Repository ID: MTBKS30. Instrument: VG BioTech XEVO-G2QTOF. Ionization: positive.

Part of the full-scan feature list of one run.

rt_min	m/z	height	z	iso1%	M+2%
11.45	363.155	1.6e2	-	-	-
11.45	610.195	1.6e2	-	-	-
11.46	347.176	1.6e2	-	-	-
11.46	234.965	1.6e2	-	-	-
11.48	430.236	3.3e2	-	-	-
11.48	942.641	2.9e2	-	-	-
11.48	523.856	1.8e2	-	-	-
11.48	226.184	1.6e2	-	-	-
11.48	565.132	1.4e2	-	-	-
11.50	985.649	6.0e2	1	49	-
11.50	898.590	5.2e2	1	48	-
11.50	187.127	2.6e2	-	-	-
11.50	167.032	2.5e2	-	-	-
11.50	289.133	2.4e2	-	-	-
11.50	490.784	1.4e2	-	-	-
11.50	381.165	1.3e2	-	-	-
11.50	833.644	1.3e2	-	-	-
11.50	480.332	1.3e2	-	-	-
11.51	512.299	6.0e2	2	75	-
11.51	501.834	2.9e2	-	-	-
11.51	226.176	2.5e2	-	-	-
11.51	431.235	2.3e2	-	-	-
11.51	1029.674	2.2e2	-	-	-
11.51	502.349	1.8e2	-	-	-
11.51	277.104	1.4e2	-	-	-
11.52	490.291	5.8e2	2	46	-
11.52	525.221	4.7e2	-	-	-
11.52	141.957	3.8e2	-	-	-
11.52	479.823	2.7e2	-	-	-
11.52	541.220	1.6e2	-	-	-
11.52	635.421	1.4e2	-	-	-
11.52	275.122	1.3e2	-	-	-
11.56	700.563	3.8e2	1	41	-
11.56	631.417	1.7e2	-	-	-
11.56	235.177	1.6e2	-	-	-
11.56	279.154	1.2e2	-	-	-
11.57	612.499	3.6e2	-	-	-
11.57	744.574	3.2e2	-	-	-
11.57	546.389	3.2e2	-	-	-
11.57	524.452	3.1e2	-	-	-
11.57	788.602	2.3e2	-	-	-
11.57	656.543	1.8e2	-	-	-
11.57	468.780	1.4e2	-	-	-
11.57	789.618	1.3e2	-	-	-
11.58	233.080	2.2e2	-	-	-
11.58	679.462	2.2e2	-	-	-
11.58	701.555	2.1e2	-	-	-
11.58	590.422	2.0e2	-	-	-
11.58	480.425	1.9e2	-	-	-
11.58	231.104	1.6e2	-	-	-
11.58	723.487	1.6e2	-	-	-
11.58	129.066	1.5e2	-	-	-
11.58	202.189	1.4e2	-	-	-
11.58	565.141	1.3e2	-	-	-
11.58	612.514	1.3e2	-	-	-
11.59	785.465	4.6e2	-	-	-
11.59	458.334	2.6e2	-	-	-
11.59	491.296	2.5e2	-	-	-
11.59	289.147	2.5e2	-	-	-
11.59	656.523	2.5e2	-	-	-
11.59	767.518	2.4e2	-	-	-
11.59	568.483	2.0e2	-	-	-
11.59	200.163	1.5e2	-	-	-
11.59	503.333	1.2e2	-	-	-
11.60	534.317	3.7e2	-	-	-
11.60	591.415	1.6e2	-	-	-
11.61	457.321	5.8e2	-	-	-
11.61	721.477	4.8e2	-	-	-
11.61	785.445	3.0e2	-	-	-
11.61	468.274	2.3e2	-	-	-
11.61	236.962	2.0e2	-	-	-
11.61	191.959	1.9e2	-	-	-
11.62	942.602	2.3e2	-	-	-
11.62	112.088	2.2e2	-	-	-
11.62	381.167	1.5e2	-	-	-
11.62	375.344	1.4e2	-	-	-
11.62	354.413	2.1e2	-	-	-
11.62	436.398	1.4e2	-	-	-
11.63	335.202	4.3e2	-	-	-
11.63	656.534	2.5e2	-	-	-
11.63	189.960	1.7e2	-	-	-
11.63	89.510	1.5e2	-	-	-
11.63	523.853	1.4e2	-	-	-
11.63	158.155	1.4e2	-	-	-
11.64	365.161	3.6e2	-	-	-
11.64	198.149	2.1e2	-	-	-
11.64	413.291	2.0e2	-	-	-
11.64	590.402	1.6e2	-	-	-
11.64	275.118	1.5e2	-	-	-
11.65	853.587	3.4e2	-	-	-
11.65	897.592	2.8e2	-	-	-
11.65	429.231	1.6e2	-	-	-
11.65	199.181	1.3e2	-	-	-
11.65	321.135	1.2e2	-	-	-
11.65	88.075	1.2e2	-	-	-
11.66	234.960	1.8e2	-	-	-
11.66	226.184	1.7e2	-	-	-
11.66	350.178	1.5e2	-	-	-
11.66	809.567	1.4e2	-	-	-
11.69	158.117	3.8e2	-	-	-
11.69	457.334	1.9e2	-	-	-
11.69	700.554	1.2e2	-	-	-
11.70	254.157	3.8e2	-	-	-
11.70	421.251	3.1e2	-	-	-
11.70	381.162	2.7e2	-	-	-
11.70	183.989	2.4e2	-	-	-
11.70	110.522	2.2e2	-	-	-
11.70	275.130	1.6e2	-	-	-
11.70	122.924	1.6e2	-	-	-
11.70	409.178	1.5e2	-	-	-
11.71	367.189	4.7e2	-	-	-
11.71	170.097	2.1e2	-	-	-
11.71	399.196	1.4e2	-	-	-
11.71	187.124	1.4e2	-	-	-
11.71	182.188	1.3e2	-	-	-
11.71	279.103	1.3e2	-	-	-
11.72	457.272	6.2e2	-	-	-
11.72	225.166	4.5e2	-	-	-
11.72	419.313	3.9e2	-	-	-
11.72	363.159	2.7e2	-	-	-
11.72	251.189	1.9e2	-	-	-
11.72	409.159	1.7e2	-	-	-
11.72	354.405	1.5e2	-	-	-
11.73	353.208	2.9e2	-	-	-
11.73	171.152	2.9e2	-	-	-
11.73	207.158	1.6e2	-	-	-
11.73	138.996	1.4e2	-	-	-
11.73	142.099	1.3e2	-	-	-
11.73	377.134	1.3e2	-	-	-
11.73	289.140	4.4e2	-	-	-
11.73	337.217	1.9e2	-	-	-
11.73	413.174	1.2e2	-	-	-
11.73	458.268	1.2e2	-	-	-
11.74	425.161	2.1e2	-	-	-
11.74	198.146	1.7e2	-	-	-
11.74	231.097	1.6e2	-	-	-
11.74	187.128	1.4e2	-	-	-
11.74	565.163	1.3e2	-	-	-
11.75	202.180	3.2e2	-	-	-
11.75	279.234	1.5e2	-	-	-
11.76	419.306	2.2e2	-	-	-
11.76	425.147	1.4e2	-	-	-
11.76	149.023	1.2e2	-	-	-
11.77	130.159	4.0e2	-	-	-
11.77	637.427	1.8e2	-	-	-
11.77	383.182	1.7e2	-	-	-
11.77	234.968	1.4e2	-	-	-
11.77	179.064	1.3e2	-	-	-
11.78	112.017	2.0e2	-	-	-
11.78	233.080	1.9e2	-	-	-
11.78	365.162	1.6e2	-	-	-
11.78	765.527	1.4e2	-	-	-
11.78	809.537	1.3e2	-	-	-
11.78	128.108	5.1e2	-	-	-
11.78	637.411	3.8e2	1	40	-
11.78	367.181	2.7e2	-	-	-
11.78	354.400	1.3e2	-	-	-
11.78	235.191	1.3e2	-	-	-
11.79	89.506	3.2e2	-	-	-
11.79	180.989	1.5e2	-	-	-
11.79	433.334	1.5e2	-	-	-
11.82	171.149	3.6e2	-	-	-
11.82	146.977	1.8e2	-	-	-
11.82	153.131	1.6e2	-	-	-
11.82	198.152	1.4e2	-	-	-
11.82	334.048	1.4e2	-	-	-
11.82	139.987	1.3e2	-	-	-
11.84	349.178	5.3e2	-	-	-
11.84	353.211	3.1e2	-	-	-
11.84	814.512	1.8e2	1	57	-
11.84	275.125	1.5e2	-	-	-
11.84	129.065	1.5e2	-	-	-
11.84	142.100	1.5e2	-	-	-
11.84	814.483	3.9e2	-	-	-
11.84	202.181	2.5e2	-	-	-
11.84	191.958	1.5e2	-	-	-
11.84	130.155	1.3e2	-	-	-
11.84	352.199	1.2e2	-	-	-
11.85	565.143	1.8e2	-	-	-
11.87	141.958	6.0e2	-	-	-
11.87	240.160	3.9e2	-	-	-
11.87	526.230	1.3e2	-	-	-
11.87	182.193	1.2e2	-	-	-
11.88	321.317	4.9e2	-	-	-
11.88	363.155	3.0e2	-	-	-
11.88	349.183	3.0e2	-	-	-
11.88	226.178	2.8e2	-	-	-
11.88	525.213	2.2e2	-	-	-
11.89	504.314	3.9e2	-	-	-
11.89	354.405	2.6e2	-	-	-
11.89	1013.691	2.3e2	-	-	-
11.89	515.850	1.8e2	2	102	-
11.89	422.300	1.7e2	-	-	-
11.89	570.360	1.4e2	-	-	-
11.90	548.837	3.3e2	2	45	-
11.90	482.288	2.1e2	-	-	-
11.90	236.143	2.1e2	-	-	-
11.91	1013.673	3.4e2	-	-	-
11.91	548.345	1.9e2	-	-	-
11.91	549.335	1.8e2	-	-	-
